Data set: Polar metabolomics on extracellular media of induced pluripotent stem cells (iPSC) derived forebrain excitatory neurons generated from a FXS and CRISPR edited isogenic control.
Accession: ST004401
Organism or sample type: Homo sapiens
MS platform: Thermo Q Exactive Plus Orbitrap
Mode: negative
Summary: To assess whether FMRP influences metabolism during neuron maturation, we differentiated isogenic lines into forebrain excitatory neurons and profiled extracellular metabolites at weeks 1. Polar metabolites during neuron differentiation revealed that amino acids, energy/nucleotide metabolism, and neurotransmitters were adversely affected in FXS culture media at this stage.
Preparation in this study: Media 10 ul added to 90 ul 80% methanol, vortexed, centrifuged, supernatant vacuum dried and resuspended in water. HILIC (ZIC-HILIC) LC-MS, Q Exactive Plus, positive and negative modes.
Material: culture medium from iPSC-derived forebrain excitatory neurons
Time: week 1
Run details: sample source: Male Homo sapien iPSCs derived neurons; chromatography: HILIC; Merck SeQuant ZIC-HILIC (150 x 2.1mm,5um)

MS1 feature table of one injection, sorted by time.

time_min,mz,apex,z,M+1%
6.93,335.110,3.1e4,-,-
6.93,238.025,3.0e4,-,-
6.93,221.023,3.0e4,-,-
6.95,114.016,2.2e5,-,-
6.95,119.072,1.9e5,-,-
6.95,354.032,1.9e5,-,-
6.95,405.105,1.7e5,1,22
6.95,420.159,1.2e5,-,-
6.95,114.063,9.3e4,-,-
6.95,115.061,8.2e4,-,-
6.95,143.070,5.4e4,-,-
6.95,157.086,5.3e4,-,-
6.95,123.901,5.1e4,-,-
6.95,594.211,4.2e4,1,28
6.98,135.044,1.7e5,-,-
6.98,163.039,1.6e5,-,-
6.98,94.003,1.4e5,-,-
6.98,114.065,1.1e5,-,-
6.98,150.055,9.6e4,-,-
6.98,151.039,6.1e4,-,-
6.98,203.051,5.5e4,-,-
6.98,399.097,5.3e4,1,14
6.98,94.037,4.6e4,-,-
6.98,608.162,3.9e4,1,24
6.98,221.067,3.5e4,-,-
6.98,274.058,3.0e4,-,-
7.00,172.108,1.5e5,-,-
7.00,586.180,7.2e4,-,-
7.00,120.995,7.2e4,-,-
7.00,279.095,6.2e4,-,-
7.00,134.060,5.4e4,-,-
7.00,406.903,4.1e4,-,-
7.00,132.091,3.8e4,-,-
7.03,217.096,2.4e5,-,-
7.03,154.098,2.3e5,-,-
7.03,558.216,8.5e4,-,-
7.03,433.206,6.0e4,1,15
7.03,622.212,6.0e4,1,33
7.03,276.100,4.5e4,-,-
7.03,390.065,3.9e4,1,13
7.03,233.067,3.3e4,-,-
7.03,223.109,3.3e4,-,-
7.03,357.092,2.9e4,-,-
7.03,427.187,5.2e4,1,23
7.05,216.089,2.3e5,-,-
7.05,218.103,1.8e5,-,-
7.05,114.018,1.5e5,-,-
7.05,160.062,1.2e5,-,-
7.05,142.040,8.9e4,-,-
7.05,176.082,7.1e4,-,-
7.05,176.057,6.9e4,-,-
7.05,212.057,6.4e4,-,-
7.05,172.070,5.6e4,-,-
7.05,158.054,5.4e4,-,-
7.05,136.014,4.8e4,-,-
7.05,153.030,4.7e4,-,-
7.05,164.065,4.6e4,-,-
7.05,189.041,4.5e4,-,-
7.05,199.098,3.7e4,-,-
7.05,189.089,3.5e4,-,-
7.05,476.180,3.4e4,-,-
7.05,170.101,3.2e4,-,-
7.05,236.078,3.1e4,-,-
7.07,188.057,1.4e5,-,-
7.07,159.030,1.2e5,-,-
7.07,211.073,1.2e5,-,-
7.07,200.057,1.1e5,-,-
7.07,76.003,1.0e5,-,-
7.07,169.051,1.0e5,-,-
7.07,199.062,9.1e4,-,-
7.07,147.030,9.0e4,-,-
7.07,182.046,8.2e4,-,-
7.07,176.046,7.6e4,-,-
7.07,185.046,7.3e4,-,-
7.07,170.046,7.2e4,-,-
7.07,104.024,6.4e4,-,-
7.07,140.045,6.3e4,-,-
7.07,441.137,6.1e4,-,-
7.07,177.041,5.8e4,-,-
7.07,231.088,5.2e4,-,-
7.07,190.062,5.0e4,-,-
7.07,207.088,5.0e4,-,-
7.07,219.088,4.8e4,-,-
7.07,93.045,4.7e4,-,-
7.07,97.003,4.3e4,-,-
7.07,197.057,4.1e4,-,-
7.07,167.107,3.8e4,-,-
7.07,149.082,3.5e4,-,-
7.07,253.121,3.3e4,-,-
7.07,305.127,3.0e4,-,-
7.10,165.018,8.3e4,-,-
7.10,144.019,4.9e4,-,-
7.10,96.968,4.1e4,-,-
7.10,135.049,3.5e4,-,-
7.12,238.081,2.4e5,-,-
7.12,116.066,5.2e4,-,-
7.12,117.067,3.4e4,-,-
7.15,260.063,6.2e4,-,-
7.15,187.073,5.1e4,-,-
7.15,158.060,3.7e4,-,-
